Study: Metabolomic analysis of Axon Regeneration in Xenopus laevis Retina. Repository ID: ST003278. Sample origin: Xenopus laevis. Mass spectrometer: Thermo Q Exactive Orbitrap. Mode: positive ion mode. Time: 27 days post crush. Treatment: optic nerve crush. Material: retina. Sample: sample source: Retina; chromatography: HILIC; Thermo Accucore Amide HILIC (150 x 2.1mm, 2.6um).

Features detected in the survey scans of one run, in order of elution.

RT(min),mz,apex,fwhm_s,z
2.61,452.3203,7.4e5,4,-
2.61,570.4557,7.2e5,5,-
2.61,242.2470,7.1e5,5,-
2.61,659.3512,7.0e5,3,-
2.61,472.3615,7.0e5,4,-
2.61,276.2680,6.9e5,5,-
2.61,482.4036,6.8e5,6,-
2.61,370.3667,6.6e5,4,-
2.61,148.0964,6.5e5,4,-
2.61,391.1922,6.5e5,5,-
2.61,376.3562,6.4e5,5,-
2.61,729.4160,6.4e5,5,-
2.61,141.1018,6.3e5,4,-
2.61,796.5390,6.1e5,4,-
2.61,328.3200,6.0e5,4,-
2.61,400.3045,6.0e5,4,-
2.61,416.2840,6.0e5,6,-
2.61,334.2862,5.9e5,5,-
2.61,600.3914,5.8e5,7,-
2.61,599.3883,5.7e5,5,-
2.61,696.4351,5.7e5,6,-
2.61,421.3159,5.7e5,6,-
2.61,438.3775,5.6e5,5,-
2.61,487.3590,5.5e5,4,-
2.61,483.1640,5.5e5,4,-
2.61,111.0553,5.4e5,4,-
2.61,740.4614,5.3e5,5,-
2.61,268.1799,5.1e5,6,-
2.61,468.3880,4.9e5,5,-
2.61,97.0763,4.8e5,6,-
2.61,428.2569,4.7e5,4,-
2.61,213.2319,4.7e5,5,-
2.61,362.3041,4.5e5,4,-
2.61,190.0858,4.4e5,5,-
2.61,454.3721,4.4e5,5,-
2.61,230.2471,4.0e5,4,-
2.61,82.0530,4.0e5,6,-
2.61,629.3120,3.9e5,6,-
2.61,434.2656,3.8e5,5,-
2.61,358.2265,3.8e5,5,-
2.61,556.4403,3.8e5,4,-
2.61,428.3356,3.7e5,4,-
2.61,569.3125,3.6e5,5,-
2.61,512.4139,3.6e5,6,-
2.61,560.4138,3.4e5,5,-
2.61,424.3620,3.3e5,5,-
2.61,122.0963,3.2e5,7,-
2.61,594.2958,3.2e5,5,-
2.72,300.3251,3.2e6,4,1
2.72,279.0924,3.2e6,4,-
2.72,282.3146,2.6e6,4,1
2.72,105.1105,2.6e6,4,-
2.72,346.3092,2.4e6,4,-
2.72,263.0880,2.3e6,4,-
2.72,318.2911,2.2e6,4,1
2.72,233.2005,2.0e6,4,1
2.72,353.1441,1.9e6,4,1
2.72,87.1001,1.5e6,4,-
2.72,182.1032,1.4e6,4,-
2.72,326.3770,1.4e6,4,-
2.72,272.2575,1.3e6,4,-
2.72,305.1560,1.3e6,4,-
2.72,95.0606,1.3e6,4,-
2.72,368.4238,1.1e6,4,-
2.72,228.2679,1.1e6,4,-
2.72,348.3249,9.9e5,4,-
2.72,132.1016,9.8e5,4,-
2.72,318.2781,9.8e5,4,-
2.72,87.0920,9.6e5,4,-
2.72,277.1131,9.5e5,4,-
2.72,125.1072,9.0e5,4,-
2.72,620.4347,8.9e5,4,-
2.72,342.3356,8.8e5,5,-
2.72,118.1226,8.6e5,4,-
2.72,217.1041,8.4e5,4,-
2.72,576.4086,8.3e5,4,-
2.72,532.3826,7.8e5,4,-
2.72,314.3042,7.4e5,4,-
2.72,178.0718,7.4e5,4,-
2.72,103.0948,7.0e5,7,-
2.72,141.1382,7.0e5,4,-
2.72,374.3405,6.9e5,4,-
2.72,349.1820,6.6e5,5,-
2.72,414.3352,6.5e5,5,-
2.72,664.4607,6.4e5,4,-
2.72,393.2081,6.1e5,4,-
2.72,81.0452,5.8e5,4,-
2.72,488.3566,5.7e5,4,-
2.72,91.0544,5.7e5,4,-
2.72,340.3926,5.7e5,4,-
2.72,597.3379,5.7e5,4,-
2.72,313.3202,5.6e5,4,-
2.72,296.2938,5.6e5,4,-
2.72,654.3959,5.6e5,4,-
2.72,409.1820,5.5e5,4,-
2.72,365.1560,5.5e5,5,-
2.72,75.1003,5.4e5,4,-
2.72,102.1279,5.3e5,4,-
2.72,371.0910,5.2e5,4,-
2.72,118.0862,5.0e5,4,-
2.72,116.1070,4.7e5,4,-
2.72,69.0453,4.6e5,5,-
2.72,155.1440,4.4e5,5,-
2.72,493.3118,4.3e5,4,-
2.72,708.4870,4.2e5,4,-
2.72,453.2081,4.1e5,5,-
2.72,553.3119,4.0e5,4,-
2.72,331.2078,3.8e5,5,-
2.72,340.3200,3.8e5,5,-
2.72,121.0162,3.7e5,4,-
2.72,285.2892,3.7e5,4,-
2.72,497.2342,3.6e5,5,-
2.72,587.2729,3.6e5,4,-
2.72,100.1123,3.6e5,4,-
2.72,153.1382,3.6e5,4,-
2.72,123.0790,3.4e5,4,-
2.72,119.1178,3.4e5,4,-
2.72,330.3135,3.3e5,4,-
2.72,277.1040,3.3e5,6,-
2.72,133.0758,3.2e5,4,-
2.72,685.3902,3.2e5,5,-
2.72,537.3381,3.2e5,4,-
2.72,675.3251,3.1e5,4,-
2.72,444.3304,3.1e5,4,-
2.72,121.9743,2.9e5,5,-
2.79,210.1344,5.3e5,5,-
2.79,251.1845,3.1e5,6,-
2.80,318.2911,2.4e6,6,1
2.80,272.2574,1.6e6,5,1
2.80,352.1812,1.4e6,6,1
2.80,324.1500,1.3e6,6,-
2.80,205.0789,1.2e6,6,1
2.80,348.3249,1.2e6,6,1
2.80,368.4239,1.0e6,6,-
2.80,138.0488,9.9e5,7,-
2.80,277.1131,7.9e5,6,-
2.80,118.1226,7.0e5,6,-
2.80,87.0920,6.6e5,4,-
2.80,330.1987,6.4e5,6,1
2.80,271.2735,6.4e5,7,-
2.80,488.3565,5.9e5,6,1
2.80,366.2910,5.5e5,6,-
2.80,312.2885,5.5e5,6,-
2.80,340.3926,5.0e5,6,1
2.80,270.2783,4.9e5,7,-
2.80,836.5192,4.9e5,7,1
2.80,95.0606,4.7e5,5,-
2.80,374.2611,4.6e5,6,-
2.80,268.1799,4.5e5,6,-
2.80,91.0544,4.2e5,6,-
2.80,270.3146,4.1e5,7,-
2.80,338.2597,4.1e5,6,-
2.80,258.2783,4.1e5,7,-
2.80,123.0790,3.8e5,7,-
2.80,81.0449,3.8e5,4,-
2.80,328.2318,3.6e5,6,-
2.80,599.3882,3.3e5,6,-
2.80,195.1487,3.3e5,6,-
2.80,376.3561,3.2e5,6,-
2.80,127.1228,3.0e5,6,-
2.80,308.2421,2.9e5,6,-
2.80,273.0835,2.8e5,8,-
2.80,239.1481,2.7e5,6,-
2.82,159.0273,3.1e6,5,-
2.82,178.0718,3.0e6,6,1
2.82,154.0719,2.9e6,6,1
2.82,263.0881,2.8e6,6,1
2.82,346.3092,2.6e6,6,1
2.82,175.0012,2.6e6,5,-
2.82,282.3146,2.5e6,6,1
2.82,353.1441,2.3e6,5,1
2.82,217.1040,2.1e6,5,-
2.82,200.0537,1.9e6,5,-
2.82,88.1124,1.9e6,4,-
2.82,228.2679,1.7e6,6,1
2.82,79.9901,1.7e6,4,-
2.82,326.3770,1.7e6,6,1
2.82,388.2528,1.7e6,6,1
2.82,344.2267,1.6e6,6,1
2.82,305.1559,1.5e6,4,1
2.82,261.1300,1.5e6,5,-
2.82,318.2781,1.4e6,6,1
2.82,432.2789,1.3e6,6,1
2.82,300.2008,1.3e6,6,1
2.82,620.4348,1.3e6,6,1
2.82,141.1382,1.2e6,6,-
2.82,312.3614,1.1e6,6,1
2.82,388.2404,1.1e6,6,1
2.82,125.1072,1.1e6,6,-
2.82,342.3355,1.1e6,5,1
2.82,273.1663,9.9e5,6,-
2.82,314.3043,9.6e5,6,1
2.82,119.1178,9.2e5,5,-
2.82,532.3827,9.1e5,6,1
2.82,118.0862,8.8e5,7,-
2.82,664.4606,8.5e5,6,1
2.82,409.1820,8.5e5,5,-
2.82,414.3352,8.4e5,6,1
2.82,654.3954,8.3e5,5,1
2.82,212.1486,8.3e5,4,-
2.82,393.2081,8.1e5,4,-
2.82,285.2891,8.0e5,6,-
2.82,198.0972,7.9e5,5,-
2.82,288.2887,7.7e5,7,-
2.82,299.3048,7.5e5,6,-
2.82,641.3638,7.4e5,5,-
2.82,566.3433,7.1e5,5,1
2.82,553.3115,7.0e5,6,-
2.82,296.2938,6.9e5,5,-
2.82,153.1382,6.9e5,4,-
2.82,313.3202,6.9e5,7,1
2.82,195.0984,6.9e5,5,-
2.82,597.3376,6.6e5,5,-
2.82,497.2339,6.6e5,4,-
2.82,374.3404,6.5e5,6,1
2.82,139.1226,6.4e5,7,-
2.82,698.4216,6.3e5,5,-
2.82,155.1441,6.3e5,5,-
2.82,302.2833,6.2e5,5,-
2.82,349.1820,6.1e5,6,-
2.82,321.1298,6.1e5,5,-
2.82,368.3510,6.0e5,6,-
2.82,215.1248,6.0e5,5,-
2.82,371.0910,5.9e5,6,1
2.82,610.3696,5.8e5,6,1
2.82,208.1174,5.7e5,5,-
2.82,71.0820,5.7e5,5,-
2.82,493.3118,5.5e5,5,1
2.82,369.4272,5.5e5,4,-
2.82,180.0585,5.5e5,6,-
2.82,365.1560,5.5e5,5,-
2.82,303.1194,5.0e5,5,-
2.82,133.0758,5.0e5,6,-
2.82,387.0858,4.9e5,4,-
2.82,405.0519,4.9e5,4,-
2.82,160.1327,4.9e5,6,-
2.82,173.0780,4.8e5,5,-
2.82,330.3143,4.8e5,5,-
2.82,116.1070,4.8e5,5,-
2.82,838.5350,4.7e5,7,1
2.82,675.3248,4.6e5,5,-
2.82,685.3899,4.5e5,5,-
2.82,522.3174,4.5e5,6,-
2.82,195.1222,4.5e5,7,-
2.82,240.1798,4.4e5,6,-
2.82,132.1017,4.4e5,6,-
2.82,608.3830,4.3e5,6,-
2.82,331.2078,4.2e5,5,-
2.82,587.2726,4.1e5,5,-
2.82,388.3923,4.0e5,6,-
2.82,203.1749,4.0e5,5,-
2.82,631.2989,3.9e5,5,-
2.82,581.3638,3.9e5,5,-
2.82,453.2080,3.9e5,6,-
2.82,362.2465,3.9e5,5,-
2.82,437.2344,3.9e5,6,-
2.82,340.3198,3.8e5,5,-
2.82,87.7012,3.6e5,4,-
2.82,111.0917,3.6e5,6,-
2.82,444.3303,3.6e5,6,-
2.82,278.1164,3.3e5,4,-
2.82,478.2916,3.3e5,6,-
2.82,111.0553,3.3e5,6,-
2.82,354.4083,3.2e5,6,-
2.82,511.0840,3.2e5,5,-
2.82,202.1795,3.2e5,5,-
2.82,286.3095,3.1e5,6,-
2.82,460.2678,3.0e5,6,-
2.82,359.2212,3.0e5,6,-
2.82,328.3198,2.9e5,6,-
2.82,106.0652,2.8e5,6,-
2.82,384.3458,2.8e5,9,-
2.82,483.2466,2.7e5,4,-
2.82,479.0938,2.7e5,8,-
2.82,228.2316,2.7e5,6,-
2.84,372.2421,2.8e6,6,1
2.84,233.2005,2.8e6,6,1
2.84,358.2265,2.3e6,6,1
2.84,282.1902,1.8e6,6,1
2.84,476.3049,1.2e6,6,1
2.84,576.4087,1.1e6,6,1
2.84,310.2213,1.0e6,5,-
2.84,520.3313,8.5e5,6,1
2.84,564.3572,6.5e5,6,1
2.84,708.4871,6.3e5,6,1
2.84,242.2834,5.9e5,6,-
2.84,344.2109,4.5e5,6,1
2.84,196.2055,4.2e5,6,-
2.84,316.3199,4.0e5,6,-
2.84,742.4475,3.7e5,6,1
2.84,652.4091,3.3e5,5,1
2.84,796.5390,3.1e5,6,-
2.84,512.4139,3.1e5,6,-
2.84,378.2414,3.0e5,6,-
2.84,97.0762,2.8e5,5,-
2.86,100.1123,4.6e5,7,-
2.86,130.1588,3.4e5,7,-
2.86,138.0425,3.3e5,8,-
2.86,527.2731,2.7e5,6,-
3.03,137.0454,3.1e6,7,-
3.03,102.0915,2.3e6,3,-
3.03,146.1171,1.4e6,3,-
3.03,88.1124,8.2e5,3,-
3.03,282.3147,7.2e5,3,1
3.03,79.9901,6.8e5,3,-
3.03,105.1105,6.0e5,3,-
3.03,87.1001,3.5e5,5,-
3.03,217.1040,3.3e5,3,-
3.05,878.5665,1.8e6,4,1
3.05,358.2265,1.1e6,4,1
3.05,102.1279,8.6e5,4,-
3.05,123.0790,5.7e5,4,-
3.05,196.2054,5.7e5,4,-
3.05,344.2109,4.3e5,4,-
3.05,836.5195,3.8e5,4,1
3.05,115.1230,3.6e5,4,-
3.05,373.2455,3.6e5,4,-
3.05,838.5361,3.4e5,4,-
3.05,310.2212,3.2e5,4,-
3.05,97.0763,2.9e5,4,-
3.10,88.1124,1.7e6,6,-
3.10,121.0161,3.4e5,7,-
3.14,352.1812,3.5e6,4,1
3.14,314.3042,3.3e6,4,1
3.14,141.1382,3.2e6,4,-
3.14,228.2679,3.2e6,4,1
3.14,217.1040,3.2e6,4,-
3.14,100.1122,3.0e6,4,-
3.14,125.1071,3.0e6,4,1
3.14,313.3201,2.9e6,4,1
3.14,348.3248,2.9e6,4,1
3.14,324.1500,2.8e6,4,-
3.14,344.2267,2.7e6,4,1
3.14,305.1560,2.7e6,4,-
3.14,318.2781,2.6e6,4,1
3.14,388.2526,2.6e6,4,1
3.14,154.0719,2.6e6,4,-
3.14,326.3770,2.6e6,4,1
3.14,273.1663,2.5e6,4,-
3.14,159.0273,2.4e6,4,-
3.14,432.2789,2.4e6,4,1
3.14,300.2007,2.3e6,4,1
3.14,271.2735,2.2e6,4,-
3.14,261.1300,2.1e6,4,-
3.14,285.2891,2.1e6,4,1
3.14,388.2403,2.0e6,4,-
3.14,277.1131,2.0e6,4,-
3.14,118.0862,2.0e6,4,-
3.14,205.0788,2.0e6,4,-
3.14,175.0012,1.9e6,5,-
3.14,299.3047,1.9e6,4,1
3.14,576.4088,1.9e6,4,1
3.14,272.2574,1.9e6,4,-
3.14,270.2782,1.9e6,4,-
3.14,620.4346,1.8e6,4,1
3.14,118.1226,1.8e6,4,-
3.14,476.3049,1.8e6,4,1
3.14,312.2886,1.7e6,4,-
3.14,139.1226,1.7e6,4,-
3.14,368.4238,1.7e6,4,1
3.14,532.3826,1.7e6,4,1
3.14,124.0868,1.6e6,4,-
3.14,342.3355,1.6e6,4,-
3.14,132.1016,1.6e6,4,-
3.14,414.3351,1.6e6,7,1
3.14,337.1452,1.6e6,4,-
3.14,242.2834,1.6e6,4,1
3.14,258.2783,1.5e6,4,1
3.14,195.1487,1.5e6,4,-
3.14,349.1821,1.5e6,4,-
3.14,182.1899,1.5e6,4,-
3.14,312.3613,1.4e6,4,-
3.14,372.2420,1.4e6,4,-
3.14,286.3094,1.4e6,4,-
3.14,288.2886,1.4e6,4,-
3.14,366.2910,1.4e6,4,1
3.14,200.0537,1.4e6,5,-
3.14,153.1382,1.4e6,4,-
3.14,371.0910,1.4e6,5,-
3.14,664.4607,1.3e6,4,1
3.14,393.2080,1.3e6,4,-
3.14,597.3379,1.3e6,5,-
3.14,520.3312,1.3e6,4,1
3.14,203.1748,1.3e6,4,-
3.14,208.1173,1.2e6,5,-
3.14,488.3565,1.2e6,4,1
3.14,155.1440,1.2e6,8,-
3.14,338.2596,1.2e6,4,-
3.14,270.3146,1.2e6,5,1
3.14,282.1901,1.2e6,4,-
3.14,296.2937,1.2e6,4,-
3.14,215.1248,1.2e6,4,-
3.14,331.2078,1.1e6,5,-
3.14,493.3118,1.1e6,4,-
3.14,196.2054,1.1e6,5,1
3.14,374.3404,1.1e6,5,-
3.14,564.3571,1.1e6,4,-
3.14,180.0584,1.1e6,5,-
3.14,285.3270,1.1e6,5,-
3.14,610.3695,1.1e6,4,-
